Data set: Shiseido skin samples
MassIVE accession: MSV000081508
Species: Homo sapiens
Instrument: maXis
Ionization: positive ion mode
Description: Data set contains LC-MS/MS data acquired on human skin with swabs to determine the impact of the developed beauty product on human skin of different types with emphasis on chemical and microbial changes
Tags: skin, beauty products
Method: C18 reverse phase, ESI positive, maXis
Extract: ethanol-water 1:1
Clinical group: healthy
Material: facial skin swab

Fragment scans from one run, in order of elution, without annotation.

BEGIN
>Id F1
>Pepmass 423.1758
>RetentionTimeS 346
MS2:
123.0443 (31)
222.9732 (68)
258.9899 (53)
291.0294 (31)
293.9277 (38)
295.0085 (32)
332.8247 (36)
336.8396 (36)
344.8745 (39)
351.1250 (158)
359.1605 (32)
369.1394 (54)
370.1122 (35)
387.1465 (108)
388.1421 (32)
405.1589 (967)
406.1621 (65)
407.1489 (58)
408.6553 (35)
410.0041 (36)
421.2534 (79)
423.1707 (999)
END

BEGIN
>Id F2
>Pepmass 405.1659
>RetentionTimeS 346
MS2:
202.0711 (69)
240.9855 (57)
258.9951 (93)
287.1929 (48)
302.3313 (65)
302.8879 (46)
313.9487 (74)
314.8427 (49)
319.0595 (44)
328.8976 (49)
332.2574 (47)
351.1293 (145)
368.8841 (48)
369.1394 (155)
373.8627 (76)
383.1419 (58)
387.1593 (142)
388.8947 (66)
389.1799 (48)
396.1552 (48)
399.3715 (53)
405.1606 (999)
END

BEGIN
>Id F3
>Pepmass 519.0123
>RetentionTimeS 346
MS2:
161.1355 (148)
262.9146 (206)
295.8970 (121)
315.9351 (151)
327.0446 (127)
347.3527 (135)
368.9254 (170)
395.4867 (164)
405.2009 (125)
424.4676 (154)
444.8588 (135)
447.4976 (143)
454.9263 (121)
466.2432 (154)
483.2871 (148)
483.7763 (125)
498.4819 (209)
498.5243 (130)
501.6513 (140)
507.4931 (999)
507.9853 (280)
516.9669 (153)
END

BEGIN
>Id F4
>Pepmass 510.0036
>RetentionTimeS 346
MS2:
165.1120 (306)
184.0752 (384)
234.9600 (316)
244.9286 (251)
245.9427 (306)
271.2325 (281)
312.1034 (398)
317.3481 (326)
375.9859 (378)
378.3836 (264)
431.9535 (264)
438.8333 (340)
443.4956 (271)
450.7249 (244)
450.7855 (367)
454.7997 (251)
459.9958 (299)
473.9044 (302)
490.3805 (230)
498.4882 (869)
507.4911 (999)
507.9951 (546)
END

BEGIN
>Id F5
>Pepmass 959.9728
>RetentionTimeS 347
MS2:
163.0743 (70)
286.0927 (81)
441.7840 (92)
470.7837 (65)
532.7302 (120)
543.0688 (72)
584.7892 (66)
593.3508 (113)
609.7004 (93)
647.2272 (78)
672.9826 (82)
674.9766 (65)
700.7485 (63)
706.2032 (74)
715.4329 (125)
748.7935 (99)
785.7238 (89)
802.1177 (115)
806.6876 (82)
875.9824 (93)
929.7838 (72)
959.9681 (999)
END

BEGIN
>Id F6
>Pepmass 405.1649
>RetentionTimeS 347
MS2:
222.9701 (46)
232.9328 (52)
263.0766 (39)
277.0062 (154)
278.0066 (46)
289.8986 (41)
297.1964 (54)
336.8895 (44)
339.8524 (45)
349.1521 (42)
350.8576 (42)
351.1274 (249)
352.8709 (40)
355.1875 (46)
369.1438 (154)
386.1805 (42)
387.1480 (114)
387.1975 (40)
387.8776 (38)
389.9119 (45)
395.7469 (43)
405.1599 (999)
END

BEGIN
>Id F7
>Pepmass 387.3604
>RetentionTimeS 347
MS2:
189.0463 (60)
224.1376 (45)
243.1641 (109)
244.1722 (43)
259.1583 (65)
261.1786 (50)
266.8542 (51)
271.9247 (43)
287.1924 (118)
296.2964 (999)
297.2997 (110)
305.1980 (59)
349.1357 (109)
352.8724 (67)
367.1521 (255)
368.1421 (53)
368.8897 (47)
371.8799 (41)
378.0200 (60)
385.1587 (211)
385.3789 (58)
387.3587 (700)
END

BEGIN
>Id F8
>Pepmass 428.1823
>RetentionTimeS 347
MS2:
83.0887 (188)
223.9716 (223)
224.8932 (192)
263.9952 (175)
267.8464 (206)
272.8843 (186)
290.8987 (186)
351.1315 (434)
369.1485 (317)
388.4796 (200)
390.1827 (229)
405.1603 (947)
406.1703 (188)
406.4896 (177)
407.9940 (171)
409.1462 (336)
411.1793 (159)
421.2868 (188)
423.1728 (842)
424.1343 (167)
424.1963 (225)
428.1784 (999)
END

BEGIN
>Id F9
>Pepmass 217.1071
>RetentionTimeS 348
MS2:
183.1738 (26)
217.1070 (999)
END

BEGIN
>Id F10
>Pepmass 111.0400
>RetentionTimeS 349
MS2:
88.0245 (723)
90.9065 (500)
91.0297 (999)
91.9609 (361)
92.9900 (753)
97.9674 (607)
98.8779 (415)
109.0368 (630)
END

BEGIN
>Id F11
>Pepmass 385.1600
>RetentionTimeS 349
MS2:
223.1393 (109)
225.1521 (48)
233.1783 (51)
243.1630 (230)
259.1598 (80)
261.1740 (139)
269.1794 (136)
285.1766 (121)
287.1901 (953)
288.1623 (68)
296.2996 (71)
305.1993 (271)
328.8751 (63)
349.1349 (116)
350.1450 (74)
351.1341 (72)
362.9508 (56)
367.1452 (999)
368.1462 (135)
368.8725 (83)
377.1465 (48)
385.1551 (939)
END

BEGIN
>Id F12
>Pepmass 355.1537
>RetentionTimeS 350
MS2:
103.0821 (17)
131.0965 (80)
198.9391 (70)
263.0677 (33)
267.1893 (59)
273.8851 (33)
283.2884 (94)
288.9259 (75)
290.8979 (53)
292.8106 (57)
297.7818 (29)
302.8892 (51)
308.6929 (60)
308.9038 (64)
328.8409 (88)
331.1917 (60)
335.1647 (59)
336.3119 (56)
336.9034 (61)
347.2204 (34)
353.1638 (65)
355.1529 (999)
END

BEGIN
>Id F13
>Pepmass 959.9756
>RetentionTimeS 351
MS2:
185.1188 (94)
217.1582 (90)
265.0831 (73)
355.1446 (57)
515.2803 (79)
576.7663 (83)
713.3923 (66)
729.0359 (86)
730.4370 (67)
732.3519 (67)
735.0015 (108)
748.6550 (71)
769.9990 (66)
824.9384 (62)
828.1783 (73)
830.7861 (73)
842.5779 (78)
850.6355 (128)
923.4516 (69)
956.6231 (60)
957.6072 (58)
959.9661 (999)
END

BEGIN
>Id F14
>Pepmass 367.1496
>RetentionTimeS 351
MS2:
115.0474 (178)
189.0378 (182)
211.9539 (269)
225.1496 (161)
241.1398 (209)
242.9085 (209)
243.1618 (515)
247.0542 (256)
261.1779 (465)
263.1832 (180)
269.2132 (200)
278.9013 (313)
287.1820 (406)
297.8938 (235)
303.8333 (176)
305.1984 (999)
306.2054 (237)
321.1249 (213)
343.1902 (206)
350.8664 (374)
358.0163 (165)
359.8661 (226)
END

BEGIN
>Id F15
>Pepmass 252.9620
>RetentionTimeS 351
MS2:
155.9182 (259)
180.9228 (196)
185.9000 (185)
187.9169 (179)
194.8999 (166)
198.9179 (145)
198.9360 (280)
205.9178 (206)
207.0526 (147)
207.0970 (168)
209.0951 (157)
216.9361 (295)
222.9294 (153)
234.9532 (999)
235.9565 (306)
236.9446 (189)
237.2209 (187)
241.9432 (168)
242.9684 (238)
248.9374 (181)
251.1482 (149)
252.9614 (827)
END

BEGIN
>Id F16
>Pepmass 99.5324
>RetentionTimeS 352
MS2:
88.0226 (999)
97.0113 (96)
97.0288 (462)
END

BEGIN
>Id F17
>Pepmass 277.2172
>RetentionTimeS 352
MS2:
107.1122 (187)
121.1017 (263)
123.1133 (122)
134.1047 (103)
136.1268 (165)
153.0958 (103)
184.0751 (103)
194.9059 (180)
195.1371 (325)
197.0300 (180)
212.9216 (161)
214.9346 (115)
233.0694 (114)
235.1677 (225)
235.9511 (107)
254.1401 (110)
260.9079 (114)
266.9511 (251)
268.9439 (137)
269.9252 (188)
275.1591 (108)
277.2169 (999)
END

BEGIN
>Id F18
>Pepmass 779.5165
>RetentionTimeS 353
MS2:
222.1420 (97)
272.8910 (110)
274.8830 (133)
285.2038 (105)
314.2144 (106)
329.3289 (120)
379.1013 (134)
410.8184 (98)
432.9901 (105)
509.2560 (102)
625.7509 (97)
634.4778 (108)
646.7790 (124)
681.8237 (114)
688.9799 (107)
709.3731 (93)
725.6751 (94)
730.9861 (135)
741.0007 (117)
767.6752 (164)
776.6558 (121)
779.5102 (999)
END

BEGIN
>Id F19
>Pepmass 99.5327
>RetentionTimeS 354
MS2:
79.0204 (737)
88.0224 (999)
END

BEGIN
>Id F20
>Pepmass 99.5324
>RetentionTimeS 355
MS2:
79.0171 (483)
88.0222 (555)
97.0283 (999)
97.8575 (30)
END

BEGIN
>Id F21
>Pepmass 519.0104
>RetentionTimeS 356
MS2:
115.0742 (203)
133.0894 (143)
204.1156 (181)
235.1213 (138)
280.2372 (297)
335.0381 (135)
427.1953 (147)
429.3389 (157)
429.8320 (159)
440.8630 (152)
449.3328 (165)
452.1219 (169)
480.7724 (247)
481.8180 (160)
498.4923 (387)
498.9872 (312)
503.3249 (165)
507.4988 (999)
507.5721 (135)
507.9995 (431)
517.3288 (885)
517.3804 (363)
END

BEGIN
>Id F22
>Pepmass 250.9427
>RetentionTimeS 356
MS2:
158.9260 (358)
173.9306 (284)
177.8988 (239)
183.9789 (275)
185.9034 (564)
198.9291 (304)
221.9240 (248)
230.9685 (89)
231.9152 (393)
234.9496 (553)
235.1292 (130)
235.8774 (112)
237.9877 (56)
240.9404 (47)
249.1898 (163)
250.9406 (999)
END

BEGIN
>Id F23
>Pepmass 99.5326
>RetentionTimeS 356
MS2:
78.9966 (106)
79.0187 (92)
88.0244 (999)
91.0291 (199)
97.0287 (239)
END

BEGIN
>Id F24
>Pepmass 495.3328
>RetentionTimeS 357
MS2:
177.1147 (49)
223.9297 (55)
226.0911 (93)
232.9475 (57)
245.0660 (55)
249.0951 (49)
274.0238 (64)
350.8949 (52)
364.2523 (64)
392.7593 (51)
398.8153 (53)
401.1846 (47)
407.7543 (52)
418.7954 (74)
437.3087 (57)
446.8312 (61)
458.7749 (51)
459.8182 (88)
466.1308 (74)
468.3400 (51)
475.1670 (55)
495.3300 (999)
END

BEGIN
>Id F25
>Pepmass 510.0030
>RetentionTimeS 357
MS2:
173.0853 (298)
223.8970 (275)
247.9321 (269)
250.9104 (439)
291.9431 (263)
353.2014 (541)
370.0365 (288)
387.0032 (416)
409.9352 (304)
410.8580 (307)
428.8403 (314)
450.7183 (323)
462.9534 (269)
466.4652 (388)
498.4886 (964)
498.8521 (285)
500.4838 (400)
505.4498 (310)
507.4961 (999)
507.9935 (375)
508.2818 (298)
508.3097 (330)
END

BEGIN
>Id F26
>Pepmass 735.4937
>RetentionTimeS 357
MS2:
199.1228 (743)
233.0722 (966)
254.2228 (636)
262.1256 (718)
309.3731 (693)
312.1718 (735)
360.9828 (669)
369.9197 (702)
434.5309 (644)
443.2633 (858)
455.8210 (611)
500.7345 (858)
531.7576 (726)
560.8205 (660)
574.7509 (718)
578.7775 (842)
629.3431 (652)
631.3701 (636)
664.3912 (999)
666.0395 (760)
715.9745 (817)
732.5986 (660)
END

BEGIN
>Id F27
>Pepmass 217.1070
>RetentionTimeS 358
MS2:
156.9591 (75)
173.0978 (106)
174.9821 (84)
191.9365 (87)
197.9859 (61)
198.0574 (58)
209.0749 (18)
217.1049 (999)
END

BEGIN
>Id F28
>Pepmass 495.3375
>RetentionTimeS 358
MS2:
104.1068 (53)
214.9273 (50)
241.9424 (99)
293.0242 (52)
312.8033 (52)
338.9170 (66)
346.3461 (47)
350.8833 (61)
359.8623 (73)
409.3900 (51)
411.8126 (50)
412.1789 (45)
415.0080 (62)
430.7615 (55)
432.9741 (55)
440.2641 (81)
465.0935 (45)
480.3388 (58)
480.9555 (51)
481.9898 (50)
484.1509 (80)
495.3308 (999)
END

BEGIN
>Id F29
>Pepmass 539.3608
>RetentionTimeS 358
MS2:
100.9951 (52)
178.1117 (41)
213.1862 (56)
227.9783 (69)
229.9295 (53)
233.0741 (46)
243.1308 (61)
273.1758 (62)
287.1780 (43)
297.2394 (49)
301.1949 (44)
346.9296 (46)
359.8722 (51)
390.8472 (54)
400.1770 (50)
421.8585 (48)
428.8660 (49)
453.4521 (45)
462.1828 (44)
473.8008 (104)
474.1470 (63)
539.3567 (999)
END

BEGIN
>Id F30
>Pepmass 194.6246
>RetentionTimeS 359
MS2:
81.0739 (224)
97.1043 (35)
131.0037 (153)
158.9722 (278)
164.1095 (243)
175.1059 (278)
176.0062 (238)
176.9809 (999)
188.9762 (344)
END

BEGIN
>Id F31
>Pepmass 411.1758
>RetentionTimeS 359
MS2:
83.0894 (27)
223.1365 (38)
225.1524 (45)
241.1490 (65)
243.1639 (89)
259.1576 (50)
275.1478 (28)
277.1661 (40)
287.1877 (53)
288.1925 (43)
305.1959 (46)
306.1970 (29)
313.2024 (48)
315.2140 (35)
329.2019 (79)
331.2160 (351)
332.2162 (51)
349.2260 (146)
351.1810 (28)
393.1599 (255)
394.1659 (66)
411.1730 (999)
END

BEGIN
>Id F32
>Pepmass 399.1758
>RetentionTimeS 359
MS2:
225.1518 (76)
241.1482 (49)
243.1640 (122)
248.9695 (34)
261.1718 (62)
262.1700 (66)
279.1776 (56)
280.1914 (44)
281.1815 (48)
283.1955 (36)
284.2014 (54)
301.2060 (218)
317.1991 (42)
319.2189 (109)
335.1927 (37)
363.1483 (116)
381.0147 (38)
381.1593 (418)
381.8580 (36)
382.1749 (89)
397.3535 (51)
399.1755 (999)
END

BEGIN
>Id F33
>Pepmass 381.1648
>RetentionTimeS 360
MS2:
133.0886 (84)
199.9485 (87)
225.1489 (186)
226.1576 (126)
241.1472 (130)
243.1655 (157)
249.0713 (72)
259.1601 (104)
261.1722 (160)
279.1878 (135)
291.1664 (73)
301.2041 (578)
306.2006 (89)
313.8376 (75)
319.2178 (330)
320.2162 (79)
349.3958 (105)
354.8743 (69)
362.3025 (78)
363.1496 (136)
379.2546 (108)
381.1609 (999)
END

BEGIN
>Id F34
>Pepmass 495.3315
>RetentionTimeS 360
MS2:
119.0916 (135)
155.1051 (135)
166.9317 (165)
223.9332 (164)
228.0261 (123)
249.1691 (141)
381.1639 (155)
382.3618 (110)
390.8546 (116)
397.2292 (211)
409.8835 (134)
424.0644 (170)
428.8490 (164)
432.3349 (155)
449.8266 (140)
454.5151 (122)
459.8445 (122)
471.4688 (132)
477.3227 (194)
478.1187 (128)
478.9182 (117)
495.3295 (999)
END

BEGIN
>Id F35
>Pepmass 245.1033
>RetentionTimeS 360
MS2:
119.0878 (999)
124.1088 (720)
135.9794 (413)
211.0518 (461)
233.9366 (903)
243.2895 (500)
END

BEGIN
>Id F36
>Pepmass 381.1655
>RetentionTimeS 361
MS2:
85.0999 (77)
122.9221 (54)
172.9459 (100)
190.9527 (88)
223.1299 (82)
225.1500 (92)
243.1654 (176)
259.1563 (186)
261.1726 (199)
277.1653 (52)
279.1870 (71)
283.1986 (69)
297.2376 (104)
301.2041 (373)
319.2161 (254)
337.2299 (158)
348.1379 (68)
359.1465 (53)
363.1515 (112)
364.1559 (82)
374.8879 (58)
381.1650 (999)
END

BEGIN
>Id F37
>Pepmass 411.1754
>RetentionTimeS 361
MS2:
85.1073 (45)
225.1504 (98)
241.1478 (60)
243.1616 (199)
261.1800 (73)
261.8853 (67)
279.1818 (65)
287.1940 (117)
302.2107 (41)
313.2045 (67)
323.1973 (49)
329.1932 (71)
331.2176 (337)
340.8118 (43)
349.2264 (198)
369.1717 (58)
374.1925 (53)
393.1595 (320)
393.6752 (51)
394.1661 (61)
403.8583 (57)
411.1735 (999)
END

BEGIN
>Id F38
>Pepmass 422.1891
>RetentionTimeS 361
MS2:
190.9533 (97)
208.9633 (102)
261.1752 (105)
279.1917 (123)
283.3052 (99)
286.0390 (99)
290.8497 (87)
301.2048 (766)
317.1888 (153)
319.2117 (228)
320.2174 (95)
337.2256 (87)
359.1376 (105)
363.1481 (311)
381.1635 (793)
382.1646 (176)
384.1805 (88)
386.8854 (88)
399.1748 (999)
401.1887 (145)
411.4991 (103)
417.1821 (109)
END

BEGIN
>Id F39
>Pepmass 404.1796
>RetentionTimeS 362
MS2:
210.8901 (169)
223.9373 (224)
228.2401 (183)
241.9423 (453)
243.1597 (173)
259.1588 (171)
279.1791 (348)
280.1842 (207)
301.2081 (492)
305.2215 (197)
319.2137 (632)
326.0482 (207)
329.8358 (179)
336.8958 (244)
358.8877 (191)
363.2026 (218)
364.1738 (244)
381.1632 (999)
388.9001 (244)
399.1776 (745)
400.1721 (318)
400.1996 (220)
END

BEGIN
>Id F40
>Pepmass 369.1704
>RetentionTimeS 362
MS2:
106.0510 (66)
142.9383 (178)
153.0533 (48)
202.9457 (58)
216.8889 (73)
234.8607 (51)
245.0573 (33)
267.1345 (61)
274.9236 (36)
282.1552 (64)
291.1054 (39)
295.0381 (49)
295.2517 (44)
315.0219 (61)
321.1167 (34)
328.8442 (33)
330.8400 (56)
343.7009 (56)
346.8635 (41)
350.8766 (51)
351.1475 (33)
369.1663 (999)
END

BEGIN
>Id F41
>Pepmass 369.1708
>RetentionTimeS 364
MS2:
111.0815 (225)
142.9400 (308)
193.9441 (178)
196.9536 (143)
199.0129 (165)
243.0907 (214)
262.9100 (212)
264.9952 (200)
290.2814 (135)
297.2919 (262)
308.9060 (137)
309.2057 (214)
310.1455 (137)
321.1288 (139)
323.1351 (149)
329.0213 (233)
330.8811 (157)
345.1685 (137)
350.3587 (147)
351.1891 (151)
351.8868 (219)
369.1656 (999)
END

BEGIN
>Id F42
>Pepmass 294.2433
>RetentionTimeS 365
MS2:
151.1236 (192)
154.0545 (155)
178.0995 (133)
193.1559 (225)
194.9068 (195)
201.0675 (139)
210.1546 (179)
212.0746 (133)
212.9171 (199)
224.1270 (166)
230.9276 (148)
234.8991 (217)
236.1012 (141)
250.9308 (153)
260.9148 (161)
261.0190 (283)
269.9263 (254)
276.9362 (221)
277.2202 (243)
278.2135 (252)
286.1823 (292)
294.2391 (999)
END

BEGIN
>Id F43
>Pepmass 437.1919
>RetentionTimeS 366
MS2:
222.9810 (22)
225.1450 (21)
241.1502 (24)
259.1565 (32)
261.1713 (77)
269.1772 (37)
287.1898 (91)
305.1953 (34)
331.2148 (82)
349.2215 (30)
357.2349 (33)
365.1451 (41)
375.2408 (101)
376.2540 (23)
383.1522 (32)
383.1689 (41)
401.1664 (60)
419.1771 (359)
419.2996 (31)
420.1782 (70)
421.1810 (29)
437.1876 (999)
END

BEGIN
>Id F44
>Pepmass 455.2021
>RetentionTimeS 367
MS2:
133.0877 (77)
157.0630 (69)
283.9917 (68)
287.1906 (142)
288.1815 (76)
314.1499 (72)
331.2086 (75)
343.8386 (72)
357.2309 (79)
358.2397 (87)
360.8808 (92)
366.7978 (85)
375.2385 (340)
376.2346 (77)
390.8513 (70)
402.0334 (65)
412.1763 (75)
416.0044 (67)
437.1875 (999)
438.1891 (118)
439.1914 (110)
455.1987 (714)
END

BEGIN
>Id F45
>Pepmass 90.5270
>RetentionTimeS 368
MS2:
79.0196 (999)
81.5197 (385)
88.0232 (973)
END

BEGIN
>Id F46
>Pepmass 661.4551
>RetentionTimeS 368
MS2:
227.2087 (10)
306.3517 (10)
361.1781 (12)
371.0842 (10)
384.3163 (14)
393.0838 (10)
439.0214 (13)
453.2550 (12)
458.8332 (12)
462.7823 (12)
463.4437 (13)
476.9459 (12)
522.7498 (10)
613.2438 (12)
639.1385 (13)
645.5961 (12)
649.7183 (15)
656.7062 (10)
658.9442 (10)
659.4189 (13)
659.7135 (15)
661.4495 (999)
END

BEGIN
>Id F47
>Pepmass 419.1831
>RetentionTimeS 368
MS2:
121.0994 (43)
222.9740 (146)
224.8872 (60)
247.0092 (54)
277.0104 (114)
295.0205 (42)
341.2657 (628)
342.2695 (131)
352.1858 (50)
365.1452 (80)
366.1472 (76)
383.1504 (133)
383.6808 (49)
392.0258 (44)
394.0170 (44)
401.1669 (202)
402.0485 (44)
402.1680 (61)
402.2186 (52)
402.8602 (46)
410.1704 (49)
419.1796 (999)
END

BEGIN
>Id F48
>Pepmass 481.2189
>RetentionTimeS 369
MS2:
223.1387 (44)
224.1362 (44)
225.1595 (40)
243.1652 (46)
244.1659 (31)
261.1771 (52)
279.1832 (46)
287.1909 (116)
305.2034 (57)
313.2092 (51)
323.0889 (36)
331.2154 (64)
332.2160 (29)
349.2304 (54)
375.2401 (99)
397.3554 (28)
401.2584 (139)
402.2606 (33)
419.2699 (189)
420.2724 (41)
479.2073 (39)
481.2159 (999)
END

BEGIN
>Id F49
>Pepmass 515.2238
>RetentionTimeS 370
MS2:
192.9469 (89)
210.9573 (43)
236.9391 (66)
239.0952 (37)
254.9471 (49)
257.1087 (94)
275.1167 (181)
290.9674 (112)
293.1273 (221)
303.1129 (40)
304.1130 (44)
323.0825 (69)
325.0879 (42)
341.0909 (44)
384.8882 (36)
385.0844 (114)
461.1934 (36)
497.2120 (999)
498.2179 (210)
499.2153 (56)
507.5070 (47)
515.2171 (610)
END

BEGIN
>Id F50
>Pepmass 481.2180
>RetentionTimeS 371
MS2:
241.1480 (82)
243.1628 (74)
260.1562 (46)
261.1812 (65)
277.1516 (57)
279.1884 (54)
287.1860 (86)
288.1895 (47)
293.1272 (50)
301.9008 (57)
305.2046 (59)
313.2096 (61)
331.2121 (134)
349.2365 (47)
357.2346 (63)
375.2415 (90)
401.2619 (206)
414.8506 (50)
419.2694 (200)
420.2689 (65)
424.6563 (68)
481.2149 (999)
END

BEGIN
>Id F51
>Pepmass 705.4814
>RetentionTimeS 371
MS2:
117.0894 (25)
207.0464 (28)
233.1865 (27)
290.9827 (24)
299.2747 (19)
310.2896 (20)
323.8605 (20)
328.9156 (20)
378.2202 (19)
399.3562 (24)
462.7621 (23)
481.2455 (20)
533.7615 (23)
545.6116 (18)
554.1954 (20)
657.3558 (19)
663.7394 (20)
680.0569 (25)
686.3568 (27)
702.4446 (27)
703.4619 (52)
705.4771 (999)
END

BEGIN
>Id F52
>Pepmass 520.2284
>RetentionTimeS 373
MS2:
133.0887 (85)
177.1493 (90)
257.1090 (112)
272.9561 (149)
275.1201 (231)
290.9751 (112)
293.1295 (300)
323.0874 (95)
341.1038 (83)
385.0866 (93)
403.1053 (113)
442.4792 (154)
497.2068 (999)
498.2113 (278)
498.5007 (83)
499.2022 (96)
502.2075 (143)
507.4988 (144)
515.2231 (804)
516.2245 (143)
517.2228 (152)
520.2292 (125)
END

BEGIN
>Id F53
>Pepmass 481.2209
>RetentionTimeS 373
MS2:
133.0123 (181)
153.0894 (162)
174.9373 (371)
210.0017 (166)
210.9596 (279)
228.9707 (241)
233.0740 (185)
239.0931 (300)
259.1288 (274)
261.8704 (170)
275.1165 (376)
292.8982 (163)
331.2190 (155)
346.9034 (195)
358.8633 (160)
367.0698 (165)
374.9046 (262)
381.1586 (193)
406.8457 (175)
419.2789 (219)
424.1676 (221)
481.2169 (999)
END

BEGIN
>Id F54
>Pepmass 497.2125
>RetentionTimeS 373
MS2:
174.9399 (30)
192.9494 (26)
210.9611 (39)
228.9678 (19)
239.0954 (54)
241.1102 (16)
254.9468 (20)
257.1048 (23)
272.9557 (49)
275.1163 (122)
277.1310 (19)
290.9691 (51)
293.1270 (134)
294.1326 (35)
303.1133 (20)
323.0841 (85)
341.0950 (19)
385.0838 (44)
403.0945 (58)
479.2000 (53)
481.2290 (16)
497.2085 (999)
END

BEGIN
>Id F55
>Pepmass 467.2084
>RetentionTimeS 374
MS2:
198.9659 (158)
218.9446 (19)
242.9577 (73)
251.1376 (31)
299.9026 (17)
311.0883 (114)
332.8619 (19)
355.0175 (16)
355.0762 (145)
355.1134 (21)
356.0783 (49)
356.9098 (17)
362.7831 (24)
376.2677 (19)
406.9018 (21)
409.3194 (19)
411.8737 (20)
429.8525 (17)
436.9894 (21)
446.8596 (23)
449.3494 (46)
467.2046 (999)
END

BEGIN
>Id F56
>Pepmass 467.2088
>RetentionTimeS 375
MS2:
198.9674 (157)
226.1251 (53)
227.2033 (45)
242.9536 (233)
253.2134 (44)
276.1507 (51)
300.8969 (44)
311.0904 (260)
331.3707 (71)
342.8120 (74)
355.0797 (230)
356.0844 (66)
357.0986 (65)
370.8807 (53)
376.8450 (47)
379.1236 (57)
379.7203 (47)
419.1839 (55)
422.3409 (61)
439.8463 (61)
446.8477 (53)
467.2039 (999)
END

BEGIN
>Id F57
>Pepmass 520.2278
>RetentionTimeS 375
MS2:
84.0603 (166)
248.8873 (185)
248.9279 (232)
272.9628 (216)
275.1144 (202)
280.1101 (223)
290.9714 (339)
293.1284 (562)
293.1749 (209)
323.0880 (171)
324.0874 (189)
357.8808 (207)
433.9444 (178)
489.4917 (187)
497.2102 (999)
498.2127 (394)
499.0067 (175)
507.4917 (844)
509.0087 (175)
515.2183 (496)
516.2290 (193)
520.2298 (325)
END

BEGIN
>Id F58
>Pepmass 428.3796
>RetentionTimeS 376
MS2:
102.0903 (91)
135.1197 (77)
139.1123 (114)
232.9310 (126)
244.8676 (125)
254.1119 (143)
275.1469 (112)
299.9012 (96)
309.2811 (999)
310.2957 (169)
310.8622 (131)
311.2863 (96)
332.8892 (112)
333.3528 (174)
400.8589 (110)
402.8548 (91)
410.3300 (152)
413.0914 (74)
413.3111 (100)
417.9534 (86)
426.3033 (270)
426.3569 (394)
END

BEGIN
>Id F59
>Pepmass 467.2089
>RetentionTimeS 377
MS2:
95.0501 (221)
133.0835 (370)
227.1968 (549)
242.9701 (258)
255.9754 (224)
262.8382 (261)
311.0839 (360)
328.0866 (306)
330.3828 (306)
336.8843 (269)
355.0775 (999)
356.0907 (245)
361.8591 (224)
379.8812 (290)
427.0292 (272)
427.7407 (282)
437.3731 (282)
443.4919 (282)
446.8618 (560)
458.8225 (224)
464.8572 (242)
465.2975 (301)
END

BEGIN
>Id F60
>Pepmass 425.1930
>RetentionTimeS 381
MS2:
174.9393 (109)
192.9483 (102)
210.9599 (42)
228.9711 (87)
264.1731 (29)
275.1679 (43)
284.8571 (45)
300.8928 (36)
311.1905 (88)
312.1987 (34)
329.2032 (42)
339.1316 (47)
365.1754 (31)
389.1685 (36)
393.1571 (71)
405.7619 (30)
407.1764 (739)
408.1811 (196)
409.1808 (43)
414.8598 (39)
420.2633 (29)
425.1898 (999)
END

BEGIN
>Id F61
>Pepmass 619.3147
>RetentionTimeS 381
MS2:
89.0613 (28)
133.0863 (46)
177.0996 (23)
228.9739 (31)
253.2242 (41)
368.8666 (25)
407.1822 (52)
426.3012 (29)
468.8393 (26)
496.2039 (25)
499.3569 (160)
515.3542 (25)
528.9192 (27)
538.7041 (25)
539.3636 (25)
540.4227 (34)
546.7715 (38)
548.4045 (26)
551.4322 (24)
593.3298 (26)
617.7351 (24)
619.3092 (999)
END

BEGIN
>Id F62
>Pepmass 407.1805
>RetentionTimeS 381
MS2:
174.9344 (160)
175.9444 (140)
192.9490 (171)
210.9617 (320)
214.9237 (113)
250.9397 (140)
261.8775 (114)
285.1371 (210)
293.1812 (154)
314.8423 (220)
314.9944 (171)
325.8202 (156)
331.2401 (134)
334.8581 (163)
347.2050 (151)
356.7145 (119)
357.1450 (156)
368.8751 (257)
388.2908 (124)
388.8936 (213)
389.1365 (147)
407.1794 (999)
END

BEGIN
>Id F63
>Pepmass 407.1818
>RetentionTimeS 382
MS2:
174.9396 (100)
192.9534 (108)
205.9139 (69)
210.9599 (178)
228.9713 (169)
232.9400 (144)
243.8895 (68)
283.1864 (82)
303.1730 (85)
324.2716 (76)
329.6837 (121)
348.6516 (82)
355.0121 (91)
369.8692 (93)
373.0087 (77)
379.0353 (93)
379.0849 (75)
379.1748 (65)
389.1668 (223)
397.0148 (97)
404.8981 (73)
407.1769 (999)
END
